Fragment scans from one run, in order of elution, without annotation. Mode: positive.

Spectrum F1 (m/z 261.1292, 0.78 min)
84.0798 = 8
125.0948 = 6
127.0757 = 13
127.1454 = 10
143.0033 = 7
148.0112 = 10
150.0223 = 6
154.0773 = 8
157.0918 = 8
167.0762 = 15
168.0360 = 7
173.0931 = 7
179.0686 = 6
193.0578 = 6
199.1499 = 5
203.0927 = 9
207.1406 = 11
214.0679 = 9
215.0465 = 12
216.0651 = 6
225.0780 = 8
225.1058 = 6
232.0601 = 7
240.0199 = 7
243.0699 = 10
243.1821 = 8
244.0630 = 7
261.1301 = 100

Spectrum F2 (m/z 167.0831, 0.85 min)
79.9453 = 5
81.0675 = 10
84.9552 = 7
99.0519 = 6
105.0334 = 7
107.0482 = 5
109.0632 = 16
110.0297 = 8
118.0444 = 6
121.0657 = 6
125.0542 = 7
127.0518 = 16
131.0499 = 10
133.0314 = 7
133.0507 = 11
145.0648 = 5
147.0428 = 7
149.0938 = 6
150.0590 = 5
152.0590 = 10
153.0295 = 9
154.0574 = 7
155.0293 = 10
158.0230 = 8
158.0773 = 28
158.1719 = 6
167.0807 = 100

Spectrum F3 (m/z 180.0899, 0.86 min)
83.0464 = 6
106.0279 = 8
107.0486 = 8
118.0465 = 14
125.0967 = 13
127.0561 = 8
131.0614 = 8
132.9566 = 5
133.0061 = 4
136.0285 = 5
142.0682 = 8
143.1094 = 15
144.1105 = 11
151.0348 = 6
152.0580 = 8
153.0697 = 6
155.0261 = 6
157.9720 = 4
160.0556 = 7
162.0839 = 8
163.0383 = 4
168.0017 = 4
168.0632 = 9
171.0843 = 100
174.0953 = 7
180.0894 = 79

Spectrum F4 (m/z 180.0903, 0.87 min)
107.0829 = 5
108.9529 = 3
118.0449 = 4
125.0970 = 3
127.0088 = 3
129.0219 = 3
138.0373 = 4
139.0121 = 4
141.9796 = 4
143.1017 = 8
144.1706 = 6
145.0150 = 10
151.0296 = 6
155.9729 = 4
163.0757 = 3
167.0784 = 5
171.0852 = 100
172.0807 = 4
173.0534 = 4
173.0768 = 6
177.0439 = 4
180.0908 = 85

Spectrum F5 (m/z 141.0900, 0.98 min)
83.0141 = 4
84.0534 = 3
85.0659 = 18
86.0250 = 6
93.0334 = 3
95.0505 = 4
95.0780 = 4
97.0641 = 70
107.0862 = 14
113.0988 = 12
117.0379 = 5
118.0446 = 22
118.9427 = 3
122.0573 = 4
123.0386 = 3
123.0816 = 5
124.0347 = 4
124.0804 = 4
125.0243 = 3
125.1025 = 7
126.0389 = 7
127.0521 = 13
128.0497 = 3
141.0904 = 100

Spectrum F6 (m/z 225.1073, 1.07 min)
94.0658 = 7
114.0936 = 6
136.0572 = 5
137.0590 = 7
139.0703 = 7
164.0714 = 5
166.0352 = 6
167.1062 = 4
177.1602 = 9
179.1034 = 8
181.0475 = 5
187.1079 = 6
190.9500 = 7
192.0670 = 5
195.1007 = 6
206.0468 = 7
207.0987 = 5
208.0631 = 5
209.1531 = 6
210.0402 = 5
211.0561 = 7
225.1103 = 100

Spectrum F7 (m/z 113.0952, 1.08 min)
79.0530 = 87
96.0795 = 100
97.0667 = 44
113.0965 = 80

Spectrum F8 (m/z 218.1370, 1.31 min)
99.0419 = 8
111.0826 = 8
121.0309 = 6
123.0426 = 6
124.0302 = 8
125.0486 = 10
136.9877 = 6
150.9621 = 7
163.0303 = 7
165.0864 = 13
178.9078 = 9
183.0360 = 7
183.1030 = 100
184.1059 = 18
185.0479 = 9
185.1137 = 19
191.0248 = 8
199.0734 = 7
199.1341 = 8
200.0488 = 10
201.0731 = 6
201.1140 = 23
207.0573 = 8
216.1123 = 9
218.1366 = 9

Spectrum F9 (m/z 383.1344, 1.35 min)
115.0720 = 5
136.0614 = 8
168.0563 = 5
171.0879 = 5
172.9567 = 5
179.0735 = 8
181.0841 = 11
183.1045 = 8
194.0720 = 5
205.0479 = 8
210.0749 = 7
216.1041 = 4
220.0902 = 10
221.0760 = 9
223.0945 = 52
224.0974 = 11
225.1114 = 8
226.0762 = 5
257.0594 = 8
275.0970 = 7
289.0284 = 5
291.0995 = 6
300.1039 = 6
302.0522 = 7
331.0340 = 6
347.0295 = 8
353.1306 = 6
383.1335 = 100

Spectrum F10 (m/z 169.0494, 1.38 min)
79.0556 = 6
85.0253 = 6
95.0503 = 10
96.9965 = 7
109.0299 = 9
111.0081 = 6
122.0978 = 9
123.0791 = 6
124.0741 = 6
125.0519 = 9
125.0903 = 7
126.0322 = 22
128.9843 = 6
138.0257 = 9
138.0440 = 7
138.9887 = 9
141.0504 = 35
151.0729 = 18
154.0154 = 6
164.9912 = 5
169.0469 = 100

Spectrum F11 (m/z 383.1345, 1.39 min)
137.0227 = 6
163.0287 = 5
179.0657 = 6
181.0818 = 5
182.0809 = 4
183.0999 = 29
188.0777 = 7
195.1024 = 7
221.0825 = 4
223.0946 = 38
224.0962 = 5
225.0709 = 4
225.1015 = 7
225.1524 = 6
226.0486 = 6
227.0960 = 4
237.1443 = 6
253.1197 = 6
258.0797 = 8
275.0747 = 7
278.0992 = 7
288.0974 = 6
298.9892 = 5
310.1122 = 5
331.2142 = 7
364.1681 = 6
376.6985 = 5
383.1305 = 100

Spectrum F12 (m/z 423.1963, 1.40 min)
123.0441 = 11
139.0397 = 16
140.0404 = 4
161.0623 = 3
165.0529 = 11
182.0570 = 2
189.0552 = 3
207.0652 = 5
207.0903 = 4
217.0724 = 3
220.0815 = 4
221.0778 = 6
222.0729 = 3
223.0944 = 100
224.0964 = 17
225.1111 = 46
227.0829 = 7
239.9628 = 2
254.0600 = 3
265.1028 = 3
288.9999 = 3
291.0846 = 14
291.1214 = 3
292.0910 = 4
305.0618 = 3
329.1737 = 3
355.0878 = 3
371.0003 = 3

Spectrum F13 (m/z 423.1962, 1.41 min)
139.0391 = 12
147.0451 = 3
221.0772 = 2
223.0926 = 100
224.0961 = 9
225.1104 = 29
226.1137 = 3
291.0876 = 12
292.0986 = 2

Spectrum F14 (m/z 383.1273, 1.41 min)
137.0592 = 4
145.1109 = 9
146.0835 = 4
161.0999 = 11
181.0789 = 5
183.0987 = 36
185.0417 = 5
209.0445 = 5
211.0224 = 7
223.0944 = 33
224.0769 = 4
225.0910 = 6
232.9936 = 7
239.0621 = 11
253.0318 = 7
264.1279 = 8
270.1053 = 5
277.1058 = 6
283.0636 = 8
286.8591 = 5
286.9600 = 6
289.1326 = 4
290.0988 = 5
329.0925 = 6
332.2022 = 5
363.1020 = 9
380.0672 = 8
383.1297 = 100

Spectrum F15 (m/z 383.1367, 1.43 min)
107.0836 = 5
127.0766 = 7
143.0367 = 7
149.0535 = 6
181.0808 = 10
183.1015 = 17
185.0835 = 5
187.0262 = 7
199.8556 = 5
205.0611 = 5
220.0641 = 5
221.0631 = 6
221.0874 = 7
223.0931 = 37
224.0956 = 10
225.1070 = 6
230.0217 = 5
231.0765 = 7
232.9956 = 5
237.0298 = 5
241.0762 = 12
248.0650 = 5
249.0656 = 6
251.0857 = 9
300.0984 = 5
316.0675 = 6
339.0795 = 6
383.1310 = 100

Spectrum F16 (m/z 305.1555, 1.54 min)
109.0644 = 5
118.9199 = 5
123.0510 = 6
137.0581 = 49
138.0629 = 6
147.0816 = 5
157.0147 = 7
167.0697 = 6
169.0445 = 7
182.0489 = 5
184.0986 = 5
191.0661 = 9
199.0028 = 5
211.0573 = 8
219.0090 = 8
230.0937 = 5
230.9918 = 5
237.0310 = 7
239.0503 = 5
241.0804 = 10
253.0843 = 7
255.0533 = 5
287.0841 = 6
288.1019 = 5
290.1285 = 5
303.0895 = 6
303.1227 = 5
305.1538 = 100

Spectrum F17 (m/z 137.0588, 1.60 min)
75.0680 = 6
109.0266 = 7
118.0672 = 6
122.0372 = 22
122.1194 = 9
126.0447 = 4
134.0215 = 8
137.0583 = 100

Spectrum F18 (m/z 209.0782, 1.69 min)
99.0446 = 7
100.9902 = 13
123.0724 = 8
128.0486 = 11
149.0550 = 7
149.0703 = 8
151.1363 = 8
153.0907 = 7
160.9955 = 6
162.0060 = 11
169.0457 = 6
186.9888 = 6
189.1109 = 6
201.0450 = 7
203.0551 = 7
206.0332 = 12
207.0849 = 8
209.0798 = 100

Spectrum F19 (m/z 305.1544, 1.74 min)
94.0432 = 2
122.0353 = 5
123.0365 = 2
137.0585 = 72
138.0631 = 11
170.9906 = 2
189.0409 = 2
273.1188 = 3
285.1056 = 2
303.1244 = 2
305.1566 = 100

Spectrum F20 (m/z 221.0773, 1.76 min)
89.0592 = 9
131.9937 = 6
158.0958 = 8
161.1140 = 13
168.0453 = 5
175.0426 = 6
177.0029 = 5
194.0562 = 13
196.0528 = 10
197.0129 = 7
197.0461 = 6
201.0848 = 6
202.1143 = 9
208.0773 = 14
221.0757 = 100

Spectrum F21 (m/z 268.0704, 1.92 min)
97.0274 = 43
98.9765 = 45
99.0464 = 82
109.0643 = 45
113.9632 = 59
139.1105 = 43
141.0515 = 41
151.1141 = 50
163.1094 = 59
171.0718 = 48
179.1052 = 41
181.0864 = 55
181.1224 = 43
183.0611 = 70
194.0930 = 52
202.0508 = 75
204.0614 = 59
207.0969 = 100
215.0375 = 77
218.9943 = 61
223.1803 = 48
225.0728 = 73
230.0712 = 52
231.1488 = 52
237.0294 = 64
249.1632 = 59
251.1300 = 64
251.2029 = 43

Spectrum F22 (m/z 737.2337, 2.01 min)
97.0099 = 3
125.0587 = 3
154.0630 = 3
170.0582 = 4
185.0806 = 27
186.0862 = 7
209.0826 = 3
219.0161 = 7
227.0895 = 3
259.0734 = 3
268.0696 = 8
303.0404 = 3
315.0399 = 3
331.0719 = 3
340.0979 = 5
351.1002 = 5
406.1070 = 6
427.0889 = 4
453.1411 = 4
498.1507 = 100
498.6516 = 67
499.1527 = 15
501.1616 = 12
502.1658 = 7
517.1237 = 11
518.1177 = 4
535.1320 = 6
698.9301 = 3

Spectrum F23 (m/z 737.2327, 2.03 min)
153.0526 = 5
165.1250 = 5
185.0787 = 28
186.0704 = 4
197.0819 = 4
207.0148 = 3
226.1536 = 5
238.1606 = 4
260.0629 = 4
268.0709 = 7
283.0450 = 4
299.1591 = 4
302.0626 = 6
313.0529 = 4
325.0765 = 5
337.0659 = 4
347.1418 = 4
351.0973 = 6
490.6596 = 4
498.1481 = 100
498.6507 = 42
499.1518 = 23
500.1421 = 8
501.1602 = 10
517.1223 = 16
535.1338 = 6
626.8862 = 4
679.1728 = 4

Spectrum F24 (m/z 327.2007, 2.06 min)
89.0604 = 89
107.0462 = 6
111.0400 = 6
116.0723 = 6
133.0853 = 100
134.0921 = 6
137.0586 = 5
138.0134 = 6
151.0407 = 9
160.9905 = 7
173.0564 = 7
175.0928 = 6
177.1121 = 45
178.1170 = 7
185.0441 = 5
186.9841 = 6
193.0860 = 6
195.1319 = 11
205.0544 = 6
211.0767 = 6
222.1465 = 7
236.0942 = 7
255.0602 = 6
257.0836 = 6
259.1050 = 11
283.1724 = 6
325.1563 = 18
327.2025 = 77

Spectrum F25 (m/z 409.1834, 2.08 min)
96.0441 = 2
99.0404 = 2
130.0882 = 3
139.0780 = 2
145.1041 = 2
147.1172 = 2
148.0760 = 2
165.0492 = 2
207.0414 = 2
208.0991 = 2
212.1278 = 2
217.0780 = 2
223.0927 = 3
225.1084 = 4
227.0503 = 2
233.0587 = 3
241.1393 = 6
245.0817 = 2
251.1307 = 4
267.1388 = 2
275.0774 = 2
278.1574 = 4
355.1527 = 3
365.1455 = 11
371.2046 = 2
379.1138 = 2
407.1544 = 3
409.1861 = 100

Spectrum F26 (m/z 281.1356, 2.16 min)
87.0416 = 6
97.0307 = 5
110.0611 = 5
123.0455 = 4
125.0598 = 7
137.0554 = 6
137.0976 = 5
147.0810 = 4
151.0704 = 7
165.0540 = 4
167.1034 = 5
170.0440 = 5
185.0753 = 5
199.1185 = 6
206.0813 = 5
221.0747 = 5
221.1499 = 5
223.0244 = 9
223.0984 = 5
245.1156 = 10
247.1297 = 4
249.0387 = 6
263.1076 = 5
265.1412 = 20
266.1438 = 6
279.1172 = 8
279.1781 = 4
281.1354 = 100

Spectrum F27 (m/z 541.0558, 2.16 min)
108.0462 = 9
141.0921 = 4
153.0556 = 5
156.0098 = 52
157.0112 = 4
171.0409 = 4
181.0515 = 8
215.0779 = 4
249.1177 = 4
267.1180 = 8
269.1398 = 16
270.1257 = 5
271.0304 = 100
272.0315 = 19
273.0298 = 4
274.0367 = 6
281.1321 = 22
282.1512 = 4
283.1173 = 14
283.1544 = 15
284.1491 = 4
286.1212 = 5
293.1307 = 5
297.1287 = 10
309.1443 = 4
325.1715 = 4
341.1444 = 5
539.1649 = 8

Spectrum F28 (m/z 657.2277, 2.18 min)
81.0345 = 5
83.0488 = 3
107.0868 = 3
156.0108 = 30
157.0117 = 3
187.1096 = 3
207.1333 = 7
209.1312 = 3
239.1428 = 5
247.1452 = 3
262.1878 = 4
267.1588 = 3
271.0307 = 100
272.0331 = 15
273.0296 = 9
285.1700 = 4
341.1220 = 3
341.2063 = 3
366.7243 = 3
369.1854 = 3
385.1978 = 3
409.1776 = 5
469.2972 = 3
547.2132 = 3
589.3637 = 3
602.2191 = 3
616.3868 = 3
647.4831 = 4

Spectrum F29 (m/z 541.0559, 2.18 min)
81.0330 = 3
108.0441 = 4
116.0281 = 4
149.0580 = 4
156.0097 = 38
157.0102 = 4
165.1007 = 2
179.0868 = 3
201.1173 = 3
268.1092 = 3
269.1356 = 7
271.0314 = 100
272.0337 = 15
273.0277 = 11
274.1061 = 2
281.1419 = 8
283.1186 = 8
283.1512 = 23
293.0103 = 3
310.1388 = 2
310.1728 = 2
311.1470 = 3
345.0867 = 2
349.0981 = 2
423.1204 = 3
452.2744 = 2
472.1059 = 3
539.1768 = 11

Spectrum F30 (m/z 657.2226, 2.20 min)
133.1027 = 8
142.1008 = 4
156.0092 = 35
189.1272 = 4
207.1373 = 7
225.1488 = 6
267.1681 = 4
271.0314 = 100
272.0349 = 14
273.0369 = 5
287.0909 = 5
293.0962 = 4
297.2084 = 4
326.0583 = 4
341.1549 = 5
357.1446 = 5
360.2237 = 4
383.1813 = 5
385.2211 = 4
395.1681 = 4
406.1738 = 6
409.1769 = 9
420.2627 = 4
431.2564 = 5
471.9575 = 4
502.9638 = 4
566.1917 = 4
629.8834 = 4

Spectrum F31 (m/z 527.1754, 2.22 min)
153.1361 = 5
156.0128 = 4
165.0523 = 6
197.0206 = 4
215.1250 = 5
220.0727 = 7
221.0751 = 7
247.1319 = 5
265.0780 = 6
265.1405 = 6
267.1207 = 14
268.1623 = 5
271.0263 = 13
281.1289 = 8
283.1140 = 5
283.1494 = 25
297.1587 = 5
299.1464 = 5
318.1736 = 5
323.1442 = 5
327.1409 = 5
329.0826 = 9
357.1727 = 7
383.1312 = 4
451.2305 = 5
465.1809 = 5
499.1479 = 5
527.1763 = 100

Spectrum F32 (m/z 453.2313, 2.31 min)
147.0143 = 6
181.0587 = 5
193.0843 = 5
194.0398 = 6
194.0925 = 5
209.0781 = 5
218.0849 = 7
223.0954 = 6
225.1149 = 10
226.1414 = 5
228.0850 = 5
241.0659 = 5
251.1271 = 11
267.1569 = 11
301.0709 = 6
314.0702 = 5
331.1147 = 7
336.1565 = 6
347.1761 = 6
356.6739 = 6
374.1590 = 7
425.1458 = 6
435.2228 = 21
435.2593 = 6
436.2304 = 5
451.2110 = 29
451.2596 = 9
453.2273 = 100

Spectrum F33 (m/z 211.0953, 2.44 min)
99.0419 = 16
101.0588 = 7
109.0632 = 8
110.1053 = 7
113.0555 = 5
115.0036 = 7
119.0967 = 6
120.0948 = 7
135.0797 = 5
139.0325 = 5
140.0457 = 5
142.0761 = 5
147.1073 = 7
151.1139 = 6
153.0875 = 5
163.0670 = 5
165.0168 = 5
167.0692 = 15
167.0935 = 5
175.1154 = 5
187.0267 = 9
192.1600 = 5
193.0862 = 9
193.1207 = 22
193.1554 = 5
195.1038 = 23
205.0522 = 13
211.0928 = 100

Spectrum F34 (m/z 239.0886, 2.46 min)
99.0772 = 6
101.0576 = 7
103.0544 = 7
105.0703 = 7
107.0845 = 6
112.0831 = 6
114.0597 = 7
127.1150 = 6
130.0648 = 5
140.0554 = 11
145.0001 = 7
150.0646 = 8
163.1070 = 5
164.1044 = 5
165.0808 = 6
168.0709 = 6
170.0704 = 7
181.0734 = 7
194.1145 = 5
209.0932 = 6
215.0619 = 5
220.1198 = 7
221.0751 = 5
221.1530 = 5
222.9774 = 5
233.0701 = 8
237.0717 = 7
239.0867 = 100

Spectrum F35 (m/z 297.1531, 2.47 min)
105.0676 = 11
107.0501 = 13
127.0775 = 11
131.0470 = 24
133.0646 = 58
144.0590 = 13
161.0607 = 11
165.0802 = 22
167.0918 = 13
167.1097 = 14
173.0967 = 11
177.0834 = 11
179.0682 = 24
185.0833 = 18
187.0617 = 11
191.0846 = 14
191.1381 = 11
199.0799 = 19
208.9966 = 20
209.0798 = 11
211.0748 = 34
231.1069 = 11
237.0903 = 11
253.1251 = 20
278.1381 = 16
279.1399 = 100
280.1356 = 36
295.1500 = 47

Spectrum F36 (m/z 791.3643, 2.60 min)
115.0514 = 2
145.0493 = 3
151.0357 = 5
161.0961 = 4
181.0488 = 2
199.0713 = 2
211.0751 = 26
213.0963 = 4
225.0873 = 10
237.0858 = 4
241.0957 = 3
253.1141 = 2
279.1374 = 100
280.1426 = 22
297.1476 = 48
298.1511 = 12
299.1599 = 4
313.0945 = 5
313.1615 = 3
315.1591 = 44
316.1651 = 15
317.1630 = 3
499.1937 = 4
519.1376 = 3
549.1522 = 7
549.1866 = 3
550.1594 = 5
789.3539 = 3

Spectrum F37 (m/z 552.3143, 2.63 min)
151.0350 = 7
156.0730 = 21
157.0783 = 15
181.0482 = 55
212.0653 = 7
249.1040 = 8
252.0172 = 6
256.1646 = 11
265.1134 = 8
267.1576 = 9
269.1575 = 27
281.1344 = 8
284.1653 = 15
297.1339 = 6
297.1685 = 7
305.1493 = 8
307.1487 = 55
309.1339 = 7
311.1454 = 7
311.1856 = 8
323.1449 = 13
325.0923 = 7
325.1678 = 9
337.1251 = 10
388.1556 = 7
487.1420 = 6
549.1723 = 11
552.3164 = 100

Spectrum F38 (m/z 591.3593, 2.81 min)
89.0605 = 40
90.0598 = 12
133.0839 = 34
167.0666 = 18
177.1151 = 29
209.0783 = 13
221.1349 = 17
235.1002 = 22
265.1664 = 24
267.1525 = 27
285.1277 = 25
297.1648 = 14
307.1453 = 27
309.1673 = 25
319.1026 = 13
321.1279 = 12
321.1659 = 11
326.1968 = 14
327.2119 = 14
337.1534 = 15
351.1716 = 15
354.1938 = 11
428.0129 = 11
431.1406 = 14
445.1223 = 12
493.1081 = 11
519.1590 = 12
591.3618 = 100

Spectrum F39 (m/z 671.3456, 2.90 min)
154.1268 = 2
181.0499 = 3
245.0690 = 3
263.0788 = 3
265.1091 = 2
279.1166 = 2
305.1333 = 2
307.1461 = 3
309.1667 = 3
341.1556 = 2
351.1641 = 2
367.2141 = 4
369.2218 = 3
370.2121 = 2
374.1869 = 2
382.2043 = 2
398.1998 = 2
407.1694 = 2
481.1513 = 3
483.2050 = 3
487.2227 = 2
494.1821 = 2
503.2121 = 2
540.2585 = 2
613.3364 = 10
614.3521 = 3
627.2831 = 2
671.3452 = 100

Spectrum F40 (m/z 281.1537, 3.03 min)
107.0477 = 100
108.0613 = 9
121.0617 = 7
123.0414 = 30
127.1091 = 11
133.0655 = 65
141.0958 = 16
145.0663 = 15
145.0989 = 13
147.0786 = 48
161.0935 = 10
163.0679 = 8
167.0358 = 7
173.1074 = 10
177.0083 = 12
181.0715 = 10
182.1244 = 7
187.1114 = 25
187.1461 = 10
199.0751 = 8
207.0898 = 7
223.0952 = 7
242.0724 = 12
263.1259 = 7
268.0958 = 89
270.0912 = 17
279.1543 = 14
281.1577 = 53

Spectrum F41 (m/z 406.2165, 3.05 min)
89.0631 = 3
133.0850 = 3
137.1321 = 2
144.0773 = 3
166.0886 = 11
175.0884 = 2
176.0399 = 2
179.0703 = 3
188.1042 = 2
207.1056 = 2
209.1099 = 3
210.1092 = 2
211.1031 = 2
232.1294 = 3
253.1066 = 3
257.0732 = 2
307.1502 = 2
326.1162 = 3
327.2126 = 2
334.1268 = 3
366.1454 = 3
379.1162 = 2
387.2904 = 3
395.2180 = 6
403.1988 = 3
403.7105 = 12
404.2166 = 5
406.2175 = 100

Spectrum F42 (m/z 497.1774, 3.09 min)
81.0301 = 4
113.0636 = 6
133.0585 = 5
142.0278 = 4
150.0878 = 9
151.0390 = 8
165.0631 = 5
165.0912 = 8
166.1184 = 4
181.0514 = 10
226.1213 = 5
229.0786 = 6
257.0722 = 6
273.1040 = 4
305.1401 = 6
309.1789 = 6
330.7130 = 6
333.1309 = 5
337.1084 = 5
339.1341 = 4
341.2226 = 4
350.0280 = 4
387.1846 = 5
494.1728 = 6
494.2524 = 7
495.1798 = 14
495.2557 = 14
497.1805 = 100

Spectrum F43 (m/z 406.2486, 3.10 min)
80.0555 = 12
87.0423 = 7
89.0586 = 100
91.0737 = 8
102.0683 = 41
107.0691 = 9
111.0751 = 7
124.0804 = 40
133.0845 = 96
146.0965 = 11
155.0996 = 42
159.0957 = 7
164.1191 = 7
167.0673 = 7
168.1006 = 10
177.1117 = 59
188.1014 = 8
199.1265 = 8
207.0662 = 14
209.0834 = 14
221.0795 = 8
221.1367 = 41
239.1540 = 7
243.1505 = 9
267.1773 = 8
281.1454 = 9
318.1697 = 7
406.2432 = 21

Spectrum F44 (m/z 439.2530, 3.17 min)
89.0608 = 47
125.0970 = 16
133.0869 = 65
134.0884 = 16
144.0764 = 31
146.0933 = 26
153.0852 = 13
155.0937 = 16
164.1061 = 16
166.0893 = 64
177.1129 = 50
180.0992 = 12
188.1012 = 44
210.1165 = 34
221.1381 = 38
232.1296 = 21
239.0213 = 15
243.1532 = 14
253.0875 = 14
254.1436 = 15
273.0578 = 12
353.2183 = 14
367.1168 = 14
371.1169 = 13
385.2003 = 12
437.1876 = 19
437.2473 = 100
437.2890 = 12

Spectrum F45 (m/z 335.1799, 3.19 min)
134.9999 = 4
151.1143 = 2
165.1331 = 2
177.0979 = 3
181.0474 = 6
193.0361 = 2
221.0789 = 6
221.0951 = 6
230.0965 = 3
235.0061 = 3
242.0970 = 3
247.1348 = 2
248.1554 = 2
251.1221 = 3
252.1155 = 3
268.0736 = 4
279.1285 = 4
289.1553 = 2
297.1371 = 3
299.1401 = 3
299.1657 = 3
299.2036 = 4
304.1015 = 3
319.1866 = 5
333.1351 = 4
333.1655 = 3
333.1977 = 3
335.1807 = 100

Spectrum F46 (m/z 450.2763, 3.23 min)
80.0547 = 29
89.0558 = 12
124.0823 = 17
133.0830 = 100
151.0671 = 14
164.1046 = 11
167.0661 = 12
177.0695 = 11
177.1105 = 65
184.0791 = 19
199.1164 = 12
221.1390 = 21
229.1395 = 13
251.1213 = 23
265.1378 = 12
301.1099 = 21
306.1554 = 13
314.1207 = 14
321.1785 = 13
347.6892 = 12
369.1731 = 12
395.1753 = 12
400.2538 = 12
420.1190 = 14
431.2325 = 12
433.2191 = 16
435.2723 = 22
448.2095 = 21

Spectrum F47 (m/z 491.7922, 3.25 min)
89.0603 = 73
133.0887 = 91
144.0776 = 82
161.0975 = 23
166.0900 = 65
177.1153 = 100
188.1030 = 57
199.1241 = 21
210.1146 = 80
211.0610 = 21
213.0885 = 24
219.1287 = 20
221.1186 = 20
232.1246 = 60
240.1114 = 42
243.1479 = 34
254.1423 = 36
267.1549 = 34
276.1533 = 52
302.1088 = 30
469.2643 = 22
480.7910 = 37
483.2821 = 90
483.7741 = 56
489.1644 = 21
489.2389 = 32
490.2413 = 31
491.7882 = 92

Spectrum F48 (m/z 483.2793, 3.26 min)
80.0546 = 11
89.0602 = 69
90.0626 = 9
102.0673 = 13
111.0679 = 10
133.0840 = 99
139.0758 = 9
144.0775 = 100
155.1009 = 31
164.0957 = 7
166.0911 = 44
177.1125 = 75
188.1045 = 58
205.1201 = 10
210.1150 = 24
221.1409 = 20
232.1330 = 19
249.1486 = 12
265.1599 = 14
276.1537 = 7
283.1546 = 8
353.2130 = 10
395.1875 = 7
421.1551 = 9
439.2350 = 10
473.3266 = 7
480.2240 = 8
481.2408 = 29

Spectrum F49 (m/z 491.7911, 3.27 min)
89.0598 = 51
133.0850 = 100
166.0894 = 46
175.1115 = 24
177.1106 = 40
188.0998 = 56
210.1117 = 42
227.1303 = 21
232.1318 = 35
265.1640 = 23
267.1572 = 37
275.1018 = 20
279.1571 = 29
298.1061 = 37
298.6918 = 22
311.1385 = 22
314.0955 = 19
321.1178 = 19
343.1618 = 19
349.1674 = 21
417.3253 = 23
475.2565 = 20
483.2806 = 67
483.7733 = 22
484.2703 = 30
489.2041 = 38
489.2516 = 27
489.2892 = 26

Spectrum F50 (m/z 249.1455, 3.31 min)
93.0683 = 6
103.0394 = 7
119.0836 = 7
128.0770 = 5
142.0649 = 6
143.1079 = 6
145.0974 = 7
147.0910 = 7
149.0991 = 7
159.0676 = 5
163.0299 = 7
180.0654 = 10
189.0432 = 5
191.0995 = 6
193.0019 = 6
202.1353 = 7
215.1444 = 6
216.0596 = 5
218.1070 = 7
222.0593 = 4
230.1130 = 5
230.1339 = 5
231.0373 = 5
231.0709 = 7
249.1438 = 100

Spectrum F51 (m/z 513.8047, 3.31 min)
89.0642 = 66
125.0814 = 29
133.0834 = 74
144.0817 = 43
151.0394 = 33
164.0359 = 27
166.0881 = 57
177.1071 = 58
185.1298 = 30
195.0948 = 38
221.1365 = 41
232.1240 = 80
237.0872 = 30
254.1441 = 36
267.1629 = 29
283.1718 = 27
301.1095 = 27
337.6613 = 28
364.2201 = 32
391.1992 = 34
459.2700 = 29
505.2976 = 48
505.7828 = 41
506.3010 = 33
511.2507 = 100
511.2871 = 100
511.3307 = 41
512.2746 = 45
